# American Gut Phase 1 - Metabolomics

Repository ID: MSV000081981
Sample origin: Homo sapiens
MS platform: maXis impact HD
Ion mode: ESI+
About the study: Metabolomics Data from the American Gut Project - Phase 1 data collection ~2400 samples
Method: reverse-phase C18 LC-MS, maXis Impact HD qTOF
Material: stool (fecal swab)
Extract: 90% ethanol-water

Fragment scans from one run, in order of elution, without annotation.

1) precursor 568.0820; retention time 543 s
| m/z | 相対強度 |
| ----- | ----- |
| 565.5677 | 100 |
| 282.2804 | 90 |
| 310.3101 | 80 |
| 566.5707 | 50 |
| 327.3381 | 21 |
| 311.3167 | 21 |
| 283.2823 | 19 |
| 309.3279 | 14 |
| 299.3094 | 13 |
| 175.1346 | 13 |

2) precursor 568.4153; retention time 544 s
| m/z | 相対強度 |
| ----- | ----- |
| 310.3109 | 100 |
| 565.5676 | 84 |
| 282.2790 | 77 |
| 566.5721 | 36 |
| 283.2827 | 27 |
| 327.3385 | 26 |
| 117.0898 | 19 |
| 311.3125 | 19 |
| 281.2932 | 18 |
| 299.3047 | 17 |

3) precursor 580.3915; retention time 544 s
| m/z | 相対強度 |
| ----- | ----- |
| 580.3861 | 100 |
| 227.2005 | 34 |
| 255.2301 | 30 |
| 87.0439 | 19 |
| 324.2860 | 17 |
| 429.2898 | 16 |
| 206.1335 | 15 |
| 291.2182 | 14 |
| 565.5428 | 14 |
| 271.2032 | 13 |

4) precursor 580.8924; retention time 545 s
| m/z | 相対強度 |
| ----- | ----- |
| 580.8917 | 100 |
| 244.1668 | 68 |
| 255.2298 | 53 |
| 227.2029 | 37 |
| 579.2465 | 37 |
| 327.3367 | 35 |
| 95.0854 | 33 |
| 117.0904 | 29 |
| 324.2961 | 29 |
| 186.1239 | 28 |

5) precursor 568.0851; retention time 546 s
| m/z | 相対強度 |
| ----- | ----- |
| 282.2780 | 100 |
| 310.3103 | 99 |
| 565.5649 | 67 |
| 566.5694 | 42 |
| 283.2832 | 30 |
| 327.3379 | 22 |
| 281.2955 | 18 |
| 311.3160 | 18 |
| 299.3041 | 16 |
| 117.0896 | 15 |

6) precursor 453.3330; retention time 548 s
| m/z | 相対強度 |
| ----- | ----- |
| 453.3311 | 100 |
| 187.0350 | 25 |
| 98.9837 | 15 |
| 89.0637 | 8 |
| 154.9745 | 7 |
| 285.1955 | 6 |
| 97.0621 | 6 |
| 123.1139 | 5 |
| 449.3305 | 5 |
| 133.0843 | 5 |

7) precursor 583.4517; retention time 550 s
| m/z | 相対強度 |
| ----- | ----- |
| 581.4387 | 100 |
| 583.4534 | 72 |
| 325.2865 | 6 |
| 175.1274 | 6 |
| 380.2592 | 5 |
| 233.1712 | 5 |
| 246.2256 | 5 |
| 314.0021 | 5 |
| 434.3396 | 5 |
| 380.7428 | 4 |

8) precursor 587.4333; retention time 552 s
| m/z | 相対強度 |
| ----- | ----- |
| 117.0909 | 100 |
| 584.4517 | 77 |
| 175.1284 | 36 |
| 101.0959 | 19 |
| 585.4165 | 16 |
| 583.4482 | 15 |
| 146.1138 | 14 |
| 176.1330 | 13 |
| 291.1862 | 13 |
| 291.2189 | 12 |

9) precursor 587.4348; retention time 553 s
| m/z | 相対強度 |
| ----- | ----- |
| 584.4494 | 100 |
| 117.0917 | 61 |
| 175.1355 | 41 |
| 87.0449 | 19 |
| 118.0933 | 14 |
| 585.4578 | 14 |
| 583.3962 | 13 |
| 352.2470 | 13 |
| 583.4590 | 12 |
| 146.1127 | 12 |

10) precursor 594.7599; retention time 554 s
| m/z | 相対強度 |
| ----- | ----- |
| 117.0905 | 100 |
| 310.3145 | 66 |
| 175.1359 | 54 |
| 215.1445 | 41 |
| 186.1276 | 25 |
| 255.1582 | 21 |
| 255.2292 | 20 |
| 233.1740 | 19 |
| 349.2693 | 16 |
| 311.3045 | 16 |

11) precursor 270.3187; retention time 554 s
| m/z | 相対強度 |
| ----- | ----- |
| 270.3158 | 100 |
| 85.0977 | 8 |
| 148.0896 | 4 |

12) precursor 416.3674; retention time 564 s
| m/z | 相対強度 |
| ----- | ----- |
| 151.0762 | 100 |
| 416.3624 | 66 |
| 191.1048 | 38 |
| 119.0855 | 20 |
| 150.0669 | 16 |
| 152.0844 | 14 |
| 123.0832 | 12 |
| 192.1107 | 8 |
| 121.1037 | 8 |
| 414.2527 | 7 |

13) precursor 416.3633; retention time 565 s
| m/z | 相対強度 |
| ----- | ----- |
| 416.3658 | 100 |
| 151.0753 | 88 |
| 191.1054 | 25 |
| 152.0812 | 19 |
| 150.0696 | 14 |
| 177.0927 | 9 |
| 165.0937 | 7 |
| 205.1229 | 6 |
| 109.1016 | 4 |
| 123.0786 | 4 |

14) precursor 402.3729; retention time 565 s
| m/z | 相対強度 |
| ----- | ----- |
| 402.3753 | 100 |
| 369.3553 | 17 |
| 109.1070 | 11 |
| 197.1361 | 9 |
| 83.0831 | 7 |
| 173.1280 | 7 |
| 147.1145 | 7 |
| 196.1699 | 6 |
| 161.1346 | 6 |
| 175.1082 | 5 |

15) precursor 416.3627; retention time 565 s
| m/z | 相対強度 |
| ----- | ----- |
| 416.3655 | 100 |
| 151.0765 | 93 |
| 191.1076 | 19 |
| 150.0688 | 11 |
| 152.0798 | 8 |
| 205.1186 | 6 |
| 177.0933 | 5 |
| 414.3035 | 5 |
| 192.1128 | 4 |
| 111.1154 | 4 |

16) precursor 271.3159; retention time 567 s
| m/z | 相対強度 |
| ----- | ----- |
| 271.3145 | 100 |
| 124.0890 | 30 |
| 184.8745 | 23 |

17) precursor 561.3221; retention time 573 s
| m/z | 相対強度 |
| ----- | ----- |
| 559.3824 | 100 |
| 561.3217 | 55 |
| 124.0868 | 32 |
| 282.2791 | 24 |
| 515.3116 | 17 |
| 310.3151 | 17 |
| 262.2549 | 13 |
| 309.3257 | 11 |
| 559.5105 | 9 |
| 515.1896 | 9 |

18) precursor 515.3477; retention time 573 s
| m/z | 相対強度 |
| ----- | ----- |
| 513.5066 | 100 |
| 512.5044 | 79 |
| 494.4995 | 73 |
| 284.2987 | 52 |
| 509.2964 | 47 |
| 239.2598 | 43 |
| 495.5206 | 38 |
| 397.2326 | 36 |
| 283.2723 | 33 |
| 513.3354 | 33 |

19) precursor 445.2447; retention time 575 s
| m/z | 相対強度 |
| ----- | ----- |
| 445.2403 | 100 |
| 399.2315 | 29 |
| 443.3331 | 26 |
| 175.1112 | 13 |
| 116.1267 | 12 |
| 176.1458 | 11 |
| 190.1596 | 10 |
| 443.2372 | 10 |
| 139.0755 | 9 |
| 341.1947 | 9 |

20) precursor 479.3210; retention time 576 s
| m/z | 相対強度 |
| ----- | ----- |
| 98.9841 | 100 |
| 479.3246 | 48 |
| 268.1742 | 18 |
| 227.1996 | 9 |
| 220.1372 | 9 |
| 267.1792 | 8 |
| 257.2650 | 7 |
| 476.3262 | 6 |
| 311.1389 | 6 |
| 271.2633 | 6 |

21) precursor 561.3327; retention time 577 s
| m/z | 相対強度 |
| ----- | ----- |
| 559.3848 | 100 |
| 124.0880 | 57 |
| 559.5132 | 21 |
| 310.3087 | 17 |
| 544.5037 | 17 |
| 125.0831 | 12 |
| 131.1062 | 11 |
| 267.2889 | 10 |
| 262.2503 | 10 |
| 282.2809 | 9 |

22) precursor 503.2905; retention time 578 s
| m/z | 相対強度 |
| ----- | ----- |
| 503.2859 | 100 |
| 501.3571 | 10 |
| 472.9428 | 7 |
| 358.2688 | 7 |
| 182.1540 | 6 |
| 457.2640 | 6 |
| 167.0516 | 6 |
| 183.2125 | 5 |
| 369.2059 | 5 |
| 200.0693 | 5 |

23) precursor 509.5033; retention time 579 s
| m/z | 相対強度 |
| ----- | ----- |
| 254.2487 | 100 |
| 282.2805 | 72 |
| 255.2452 | 44 |
| 281.2957 | 39 |
| 283.2841 | 32 |
| 299.3027 | 27 |
| 310.3142 | 23 |
| 75.1012 | 23 |
| 492.5022 | 21 |
| 300.3151 | 20 |

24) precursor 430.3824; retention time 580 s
| m/z | 相対強度 |
| ----- | ----- |
| 430.3806 | 100 |
| 98.9848 | 66 |
| 179.1114 | 61 |
| 177.0870 | 48 |
| 428.3902 | 48 |
| 165.0904 | 46 |
| 163.1103 | 43 |
| 427.3108 | 39 |
| 175.1099 | 38 |
| 428.3192 | 37 |

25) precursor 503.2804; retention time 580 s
| m/z | 相対強度 |
| ----- | ----- |
| 503.2808 | 100 |
| 500.3785 | 14 |
| 501.3737 | 10 |
| 458.2798 | 9 |
| 127.0373 | 7 |
| 416.8407 | 7 |
| 121.1034 | 7 |
| 477.9760 | 7 |
| 235.8121 | 6 |
| 501.4537 | 6 |

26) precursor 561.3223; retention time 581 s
| m/z | 相対強度 |
| ----- | ----- |
| 559.3853 | 100 |
| 561.3272 | 84 |
| 124.0857 | 27 |
| 559.5140 | 22 |
| 282.2796 | 18 |
| 515.3237 | 13 |
| 179.1309 | 9 |
| 269.1752 | 9 |
| 267.2884 | 9 |
| 125.0898 | 8 |

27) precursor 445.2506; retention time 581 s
| m/z | 相対強度 |
| ----- | ----- |
| 443.2936 | 100 |
| 443.3480 | 68 |
| 399.2370 | 29 |
| 289.3018 | 23 |
| 400.1926 | 18 |
| 236.0928 | 17 |
| 321.1651 | 16 |
| 155.8229 | 15 |
| 165.1238 | 15 |
| 205.1181 | 14 |

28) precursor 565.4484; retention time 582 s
| m/z | 相対強度 |
| ----- | ----- |
| 565.4469 | 100 |
| 562.3298 | 27 |
| 283.2846 | 24 |
| 282.2761 | 24 |
| 310.3127 | 21 |
| 563.3461 | 16 |
| 327.3415 | 11 |
| 282.2271 | 10 |
| 548.5044 | 10 |
| 299.3095 | 9 |

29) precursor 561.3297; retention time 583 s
| m/z | 相対強度 |
| ----- | ----- |
| 561.3238 | 100 |
| 559.3793 | 69 |
| 227.1984 | 20 |
| 310.3114 | 15 |
| 559.3290 | 14 |
| 124.0831 | 11 |
| 311.3243 | 9 |
| 185.0764 | 8 |
| 515.3113 | 7 |
| 328.3441 | 7 |

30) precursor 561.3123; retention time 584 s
| m/z | 相対強度 |
| ----- | ----- |
| 559.3806 | 100 |
| 255.2339 | 15 |
| 515.3182 | 15 |
| 124.0841 | 13 |
| 516.3225 | 12 |
| 125.0810 | 10 |
| 282.2847 | 10 |
| 133.0887 | 9 |
| 100.9915 | 9 |
| 363.2549 | 9 |

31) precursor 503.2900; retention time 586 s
| m/z | 相対強度 |
| ----- | ----- |
| 503.2826 | 100 |
| 347.1908 | 8 |
| 501.3183 | 7 |
| 227.1921 | 7 |
| 457.2834 | 6 |
| 458.2736 | 6 |
| 501.3602 | 6 |
| 206.1255 | 6 |
| 435.2239 | 5 |
| 321.2847 | 5 |

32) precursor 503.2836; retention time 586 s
| m/z | 相対強度 |
| ----- | ----- |
| 503.2829 | 100 |
| 501.3322 | 17 |
| 229.2675 | 10 |
| 457.2729 | 10 |
| 135.1083 | 9 |
| 501.4898 | 9 |
| 399.1793 | 7 |
| 458.2838 | 7 |
| 501.4285 | 6 |
| 81.0694 | 6 |

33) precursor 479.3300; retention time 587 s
| m/z | 相対強度 |
| ----- | ----- |
| 98.9837 | 100 |
| 267.1754 | 16 |
| 459.2703 | 10 |
| 98.9119 | 9 |
| 441.2967 | 9 |
| 392.9246 | 9 |
| 311.1338 | 8 |
| 329.2070 | 8 |
| 422.2515 | 8 |
| 436.3632 | 7 |

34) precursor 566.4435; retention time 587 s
| m/z | 相対強度 |
| ----- | ----- |
| 566.4429 | 100 |
| 282.2825 | 60 |
| 310.3065 | 44 |
| 311.3121 | 36 |
| 564.3433 | 34 |
| 99.0786 | 32 |
| 283.2868 | 32 |
| 299.3135 | 26 |
| 563.3770 | 24 |
| 79.9096 | 21 |

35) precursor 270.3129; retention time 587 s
| m/z | 相対強度 |
| ----- | ----- |
| 201.0943 | 100 |

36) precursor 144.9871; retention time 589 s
| m/z | 相対強度 |
| ----- | ----- |
| 121.9666 | 100 |
| 131.9603 | 20 |
| 103.9544 | 5 |

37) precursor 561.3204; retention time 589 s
| m/z | 相対強度 |
| ----- | ----- |
| 559.3783 | 100 |
| 205.2017 | 11 |
| 415.1258 | 11 |
| 559.5172 | 10 |
| 403.3972 | 9 |
| 265.2611 | 8 |
| 283.2654 | 8 |
| 124.1140 | 7 |
| 546.4119 | 7 |
| 559.3116 | 7 |

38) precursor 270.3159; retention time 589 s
| m/z | 相対強度 |
| ----- | ----- |
| 270.3186 | 100 |
| 205.1793 | 9 |
| 189.1140 | 7 |
| 111.1159 | 6 |
| 180.0818 | 6 |

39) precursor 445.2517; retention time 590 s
| m/z | 相対強度 |
| ----- | ----- |
| 443.3260 | 100 |
| 443.2545 | 76 |
| 399.2298 | 71 |
| 166.0998 | 61 |
| 139.0754 | 57 |
| 276.1528 | 43 |
| 89.0620 | 41 |
| 227.2024 | 40 |
| 257.1293 | 33 |
| 369.2093 | 29 |

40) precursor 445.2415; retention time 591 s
| m/z | 相対強度 |
| ----- | ----- |
| 445.2395 | 100 |
| 443.3335 | 17 |
| 399.2469 | 6 |
| 209.0336 | 6 |
| 341.1986 | 6 |
| 443.2919 | 5 |
| 105.0686 | 5 |
| 283.1435 | 3 |
| 407.3405 | 3 |

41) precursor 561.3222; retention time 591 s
| m/z | 相対強度 |
| ----- | ----- |
| 559.3884 | 100 |
| 561.3273 | 85 |
| 457.2728 | 13 |
| 411.2670 | 9 |
| 264.2701 | 9 |
| 187.1499 | 8 |
| 559.5350 | 8 |
| 515.3180 | 8 |
| 558.4708 | 8 |
| 310.3135 | 8 |

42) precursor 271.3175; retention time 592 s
| m/z | 相対強度 |
| ----- | ----- |
| 271.3206 | 100 |
| 184.0014 | 87 |
| 254.2081 | 87 |
| 124.0755 | 69 |
| 243.9957 | 67 |
| 254.2468 | 49 |

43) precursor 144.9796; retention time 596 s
| m/z | 相対強度 |
| ----- | ----- |
| 121.9654 | 100 |
| 144.9828 | 18 |
| 131.9594 | 11 |
| 122.1419 | 4 |

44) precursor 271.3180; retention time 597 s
| m/z | 相対強度 |
| ----- | ----- |
| 135.1152 | 100 |

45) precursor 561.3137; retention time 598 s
| m/z | 相対強度 |
| ----- | ----- |
| 561.3219 | 100 |
| 559.3812 | 66 |
| 264.2699 | 12 |
| 310.3154 | 8 |
| 559.3271 | 8 |
| 282.2820 | 8 |
| 515.3246 | 7 |
| 559.2986 | 7 |
| 284.2277 | 6 |
| 546.5376 | 6 |

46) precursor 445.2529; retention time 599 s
| m/z | 相対強度 |
| ----- | ----- |
| 443.3249 | 100 |
| 399.2312 | 28 |
| 342.1832 | 17 |
| 127.0383 | 16 |
| 443.7421 | 13 |
| 341.1871 | 12 |
| 107.9508 | 11 |
| 377.1044 | 11 |
| 389.2304 | 11 |
| 426.3247 | 11 |

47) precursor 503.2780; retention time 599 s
| m/z | 相対強度 |
| ----- | ----- |
| 503.2847 | 100 |
| 457.2735 | 31 |
| 501.3714 | 20 |
| 459.2670 | 6 |
| 115.0985 | 6 |
| 399.2447 | 6 |
| 336.9787 | 5 |
| 500.3243 | 5 |
| 176.1359 | 5 |
| 411.2651 | 4 |

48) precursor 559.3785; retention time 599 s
| m/z | 相対強度 |
| ----- | ----- |
| 559.3847 | 100 |
| 515.3203 | 13 |
| 557.0024 | 8 |
| 192.9141 | 7 |
| 251.9118 | 7 |
| 264.2719 | 6 |
| 279.2298 | 6 |
| 87.0421 | 6 |
| 292.0953 | 6 |
| 293.1566 | 5 |

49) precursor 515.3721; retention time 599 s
| m/z | 相対強度 |
| ----- | ----- |
| 512.5057 | 100 |
| 513.3512 | 46 |
| 479.3486 | 37 |
| 283.2656 | 31 |
| 386.2237 | 28 |
| 513.2519 | 28 |
| 176.9633 | 23 |
| 499.3642 | 23 |
| 513.2930 | 23 |
| 239.1260 | 22 |

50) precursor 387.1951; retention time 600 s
| m/z | 相対強度 |
| ----- | ----- |
| 387.1970 | 100 |
| 385.2538 | 21 |
| 385.2986 | 8 |
| 368.2733 | 7 |
| 385.3528 | 6 |
| 205.1938 | 4 |
| 342.1933 | 4 |

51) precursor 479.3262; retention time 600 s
| m/z | 相対強度 |
| ----- | ----- |
| 479.3246 | 100 |
| 98.9853 | 30 |
| 476.3069 | 14 |
| 477.2865 | 12 |
| 360.2382 | 11 |
| 423.4398 | 10 |
| 461.4024 | 10 |
| 124.9374 | 9 |
| 115.0762 | 8 |
| 467.9946 | 7 |

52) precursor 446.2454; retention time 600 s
| m/z | 相対強度 |
| ----- | ----- |
| 399.2315 | 100 |
| 217.0419 | 56 |
| 387.8975 | 56 |
| 343.2029 | 52 |
| 199.0935 | 32 |
| 345.1966 | 32 |
| 183.0389 | 31 |
| 299.1660 | 31 |
| 341.1872 | 26 |

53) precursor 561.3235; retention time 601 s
| m/z | 相対強度 |
| ----- | ----- |
| 559.3819 | 100 |
| 561.3314 | 98 |
| 559.5187 | 35 |
| 264.2762 | 10 |
| 516.3370 | 9 |
| 299.1465 | 8 |
| 310.2931 | 7 |
| 362.2346 | 7 |
| 399.2417 | 7 |
| 546.5394 | 7 |

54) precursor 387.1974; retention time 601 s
| m/z | 相対強度 |
| ----- | ----- |
| 387.1988 | 100 |
| 385.2502 | 16 |
| 341.1952 | 14 |
| 89.0582 | 7 |
| 385.3583 | 6 |
| 283.1573 | 5 |
| 342.2009 | 5 |
| 385.2895 | 5 |

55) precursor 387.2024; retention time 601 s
| m/z | 相対強度 |
| ----- | ----- |
| 387.2023 | 100 |
| 385.2619 | 35 |
| 341.1937 | 16 |
| 111.1168 | 7 |
| 385.0946 | 7 |
| 213.0819 | 6 |
| 385.3381 | 6 |
| 167.1406 | 5 |

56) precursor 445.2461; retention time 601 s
| m/z | 相対強度 |
| ----- | ----- |
| 445.2404 | 100 |
| 443.2985 | 39 |
| 443.2487 | 16 |
| 343.9777 | 12 |
| 269.1337 | 6 |
| 187.1092 | 5 |
| 211.0951 | 5 |
| 371.2222 | 5 |

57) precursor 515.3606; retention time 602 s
| m/z | 相対強度 |
| ----- | ----- |
| 515.3571 | 100 |
| 512.4036 | 9 |
| 115.0536 | 8 |
| 133.0908 | 7 |
| 266.1084 | 7 |
| 113.0567 | 7 |
| 512.9583 | 6 |
| 274.2274 | 5 |
| 513.3364 | 5 |
| 469.3433 | 5 |

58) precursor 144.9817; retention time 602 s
| m/z | 相対強度 |
| ----- | ----- |
| 121.9657 | 100 |
| 144.9836 | 39 |
| 131.9609 | 14 |
| 109.4383 | 5 |

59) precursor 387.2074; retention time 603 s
| m/z | 相対強度 |
| ----- | ----- |
| 385.2551 | 100 |
| 341.1794 | 80 |
| 284.1580 | 29 |

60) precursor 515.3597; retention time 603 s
| m/z | 相対強度 |
| ----- | ----- |
| 515.3525 | 100 |
| 513.3410 | 9 |
| 93.0684 | 8 |
| 133.0828 | 7 |
| 512.5381 | 6 |
| 164.1117 | 6 |
| 512.4939 | 6 |
| 469.3036 | 5 |
| 512.2675 | 5 |
| 513.4340 | 5 |

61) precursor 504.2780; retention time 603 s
| m/z | 相対強度 |
| ----- | ----- |
| 504.2845 | 100 |
| 457.2773 | 97 |
| 437.1976 | 25 |
| 502.3340 | 21 |
| 502.5276 | 18 |
| 490.1971 | 16 |
| 305.2568 | 15 |
| 325.7994 | 15 |
| 357.1833 | 15 |
| 460.9495 | 15 |

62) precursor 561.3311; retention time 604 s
| m/z | 相対強度 |
| ----- | ----- |
| 559.3821 | 100 |
| 561.3231 | 100 |
| 559.5121 | 21 |
| 515.3281 | 10 |
| 469.3280 | 9 |
| 556.7562 | 8 |
| 335.2902 | 6 |
| 347.2517 | 6 |
| 181.1941 | 6 |
| 309.3263 | 6 |

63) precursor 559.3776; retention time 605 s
| m/z | 相対強度 |
| ----- | ----- |
| 559.3812 | 100 |
| 557.5803 | 6 |
| 327.3074 | 6 |
| 87.1175 | 6 |
| 517.1483 | 6 |
| 370.1725 | 5 |
| 443.4612 | 5 |
| 557.3688 | 5 |
| 231.2244 | 5 |
| 87.0460 | 4 |

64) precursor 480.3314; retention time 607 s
| m/z | 相対強度 |
| ----- | ----- |
| 480.3297 | 100 |
| 98.9855 | 22 |
| 161.1361 | 21 |
| 311.1324 | 15 |
| 301.0205 | 13 |
| 435.3128 | 13 |
| 478.4383 | 12 |
| 432.3231 | 12 |
| 445.2292 | 11 |
| 478.3047 | 11 |

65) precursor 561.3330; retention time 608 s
| m/z | 相対強度 |
| ----- | ----- |
| 559.3857 | 100 |
| 561.3262 | 83 |
| 515.3213 | 25 |
| 222.9801 | 17 |
| 559.3004 | 13 |
| 559.5193 | 13 |
| 310.3121 | 9 |
| 479.3329 | 8 |
| 559.4399 | 8 |
| 473.2863 | 7 |

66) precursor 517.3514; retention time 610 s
| m/z | 相対強度 |
| ----- | ----- |
| 515.3557 | 100 |
| 515.3099 | 24 |
| 469.3174 | 11 |
| 479.3160 | 10 |
| 166.0870 | 7 |
| 332.3256 | 6 |
| 379.2495 | 5 |
| 514.5101 | 4 |
| 177.0928 | 4 |
| 470.4791 | 4 |

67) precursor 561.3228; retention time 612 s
| m/z | 相対強度 |
| ----- | ----- |
| 561.3262 | 100 |
| 559.3801 | 76 |
| 559.5178 | 26 |
| 515.3113 | 9 |
| 478.9754 | 5 |
| 187.1483 | 4 |
| 311.1175 | 4 |
| 351.2682 | 4 |
| 395.1614 | 4 |
| 313.1953 | 4 |

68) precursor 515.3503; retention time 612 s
| m/z | 相対強度 |
| ----- | ----- |
| 515.3539 | 100 |
| 256.2702 | 5 |
| 469.3167 | 5 |
| 102.0917 | 5 |
| 513.3383 | 5 |
| 99.1187 | 4 |
| 229.2111 | 4 |
| 162.9982 | 3 |
| 512.5122 | 3 |
| 388.2420 | 3 |

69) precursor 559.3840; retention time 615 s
| m/z | 相対強度 |
| ----- | ----- |
| 559.3803 | 100 |
| 557.3596 | 10 |
| 557.4075 | 9 |
| 159.0984 | 7 |
| 139.1548 | 6 |
| 529.8456 | 6 |
| 535.5365 | 6 |
| 145.0912 | 5 |
| 350.2080 | 5 |
| 256.2628 | 5 |

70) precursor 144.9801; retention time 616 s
| m/z | 相対強度 |
| ----- | ----- |
| 121.9661 | 100 |
| 131.9622 | 19 |
| 144.9787 | 18 |
| 123.9663 | 7 |

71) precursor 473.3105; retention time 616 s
| m/z | 相対強度 |
| ----- | ----- |
| 471.3318 | 100 |
| 473.3136 | 47 |
| 98.9838 | 11 |
| 440.7386 | 8 |
| 116.9947 | 7 |
| 425.2916 | 7 |
| 315.1747 | 6 |
| 471.2226 | 6 |
| 317.6862 | 5 |
| 471.4687 | 5 |

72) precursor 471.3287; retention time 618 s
| m/z | 相対強度 |
| ----- | ----- |
| 471.3262 | 100 |
| 469.0075 | 7 |
| 469.4469 | 7 |
| 311.2873 | 6 |
| 468.9614 | 6 |
| 267.1634 | 6 |
| 387.1965 | 5 |
| 469.3624 | 5 |
| 87.0439 | 5 |
| 425.3179 | 5 |

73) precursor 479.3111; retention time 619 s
| m/z | 相対強度 |
| ----- | ----- |
| 124.9401 | 100 |
| 200.1180 | 44 |
| 431.3405 | 44 |
| 477.2207 | 42 |
| 134.9359 | 38 |
| 228.2712 | 36 |
| 343.2220 | 33 |
| 477.3325 | 33 |
| 476.2990 | 31 |
| 240.9724 | 29 |

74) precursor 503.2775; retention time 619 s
| m/z | 相対強度 |
| ----- | ----- |
| 503.2801 | 100 |
| 457.3056 | 9 |
| 381.2848 | 9 |
| 501.2982 | 8 |
| 355.2680 | 6 |
| 153.0556 | 6 |
| 400.2362 | 5 |
| 203.1211 | 5 |
| 501.3904 | 5 |
| 464.9657 | 5 |

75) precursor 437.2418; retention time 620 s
| m/z | 相対強度 |
| ----- | ----- |
| 98.9839 | 100 |
| 437.2421 | 25 |
| 87.0477 | 6 |
| 367.2731 | 6 |
| 434.9604 | 5 |
| 214.2155 | 5 |
| 239.1456 | 4 |
| 319.1845 | 4 |
| 329.3159 | 4 |
| 435.2352 | 4 |

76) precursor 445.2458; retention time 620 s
| m/z | 相対強度 |
| ----- | ----- |
| 443.3338 | 100 |
| 399.2358 | 94 |
| 443.2957 | 92 |
| 353.2212 | 41 |
| 299.1473 | 34 |
| 443.2172 | 31 |
| 428.9100 | 29 |
| 399.2687 | 28 |
| 238.9913 | 25 |
| 443.2541 | 25 |

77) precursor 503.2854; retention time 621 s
| m/z | 相対強度 |
| ----- | ----- |
| 503.2838 | 100 |
| 457.2787 | 28 |
| 399.2344 | 15 |
| 353.2260 | 5 |
| 437.2514 | 4 |
| 441.2034 | 4 |
| 133.0828 | 4 |
| 437.2220 | 4 |
| 435.3232 | 3 |
| 411.1752 | 3 |

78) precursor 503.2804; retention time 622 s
| m/z | 相対強度 |
| ----- | ----- |
| 503.2865 | 100 |
| 399.2333 | 18 |
| 501.3333 | 14 |
| 457.2764 | 9 |
| 294.1394 | 7 |
| 437.1967 | 7 |
| 485.3467 | 7 |
| 241.1038 | 6 |
| 251.0002 | 6 |
| 501.3802 | 6 |

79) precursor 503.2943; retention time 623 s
| m/z | 相対強度 |
| ----- | ----- |
| 399.2308 | 100 |
| 501.3337 | 88 |
| 458.2915 | 85 |
| 368.2968 | 75 |
| 366.9596 | 58 |
| 437.1854 | 55 |
| 179.1033 | 52 |
| 195.0655 | 52 |
| 500.3575 | 45 |
| 501.3826 | 45 |

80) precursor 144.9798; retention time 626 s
| m/z | 相対強度 |
| ----- | ----- |
| 121.9660 | 100 |
| 144.9818 | 39 |
| 131.9606 | 18 |
| 122.9726 | 2 |

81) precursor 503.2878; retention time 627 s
| m/z | 相対強度 |
| ----- | ----- |
| 503.2861 | 100 |
| 457.2844 | 10 |
| 501.3318 | 9 |
| 424.9823 | 8 |
| 307.9850 | 8 |
| 110.0927 | 6 |
| 415.2297 | 5 |
| 500.3178 | 5 |
| 489.3686 | 4 |

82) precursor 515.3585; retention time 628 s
| m/z | 相対強度 |
| ----- | ----- |
| 515.3549 | 100 |
| 513.3397 | 12 |
| 512.4914 | 10 |
| 513.3732 | 7 |
| 240.2334 | 6 |
| 147.0651 | 6 |
| 239.1368 | 6 |
| 479.3185 | 6 |
| 97.1021 | 5 |
| 513.5322 | 5 |

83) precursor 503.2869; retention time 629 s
| m/z | 相対強度 |
| ----- | ----- |
| 503.2844 | 100 |
| 500.3658 | 15 |
| 457.2792 | 11 |
| 204.1123 | 10 |
| 501.3533 | 10 |
| 341.1870 | 8 |
| 464.9765 | 7 |
| 267.1265 | 7 |
| 390.2249 | 7 |
| 399.2293 | 7 |

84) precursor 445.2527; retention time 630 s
| m/z | 相対強度 |
| ----- | ----- |
| 443.2954 | 100 |
| 399.2378 | 50 |
| 400.2457 | 45 |
| 247.0863 | 32 |
| 432.9704 | 32 |
| 443.3377 | 30 |
| 133.0880 | 29 |
| 299.1490 | 25 |
| 187.0388 | 22 |
| 367.2743 | 17 |

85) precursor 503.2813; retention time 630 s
| m/z | 相対強度 |
| ----- | ----- |
| 503.2838 | 100 |
| 457.2940 | 11 |
| 501.3492 | 11 |
| 437.1971 | 9 |
| 140.0692 | 6 |
| 225.1111 | 6 |
| 413.2864 | 6 |
| 463.0110 | 6 |
| 341.1923 | 6 |
| 439.2351 | 5 |

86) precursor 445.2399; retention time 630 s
| m/z | 相対強度 |
| ----- | ----- |
| 445.2437 | 100 |
| 443.2967 | 22 |
| 399.2325 | 10 |
| 443.2475 | 10 |
| 443.3377 | 7 |
| 140.0409 | 6 |
| 341.1960 | 6 |
| 442.2124 | 6 |
| 352.1616 | 5 |
| 125.0205 | 4 |

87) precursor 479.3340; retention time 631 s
| m/z | 相対強度 |
| ----- | ----- |
| 98.9845 | 100 |
| 311.1386 | 67 |
| 359.1792 | 59 |
| 124.9384 | 32 |
| 243.9371 | 32 |
| 477.2883 | 32 |

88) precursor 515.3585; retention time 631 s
| m/z | 相対強度 |
| ----- | ----- |
| 515.3553 | 100 |
| 513.5053 | 11 |
| 512.5103 | 9 |
| 259.2154 | 8 |
| 300.1460 | 7 |
| 513.3433 | 5 |
| 318.7876 | 4 |
| 381.8091 | 4 |
| 513.3928 | 4 |
| 411.2733 | 4 |
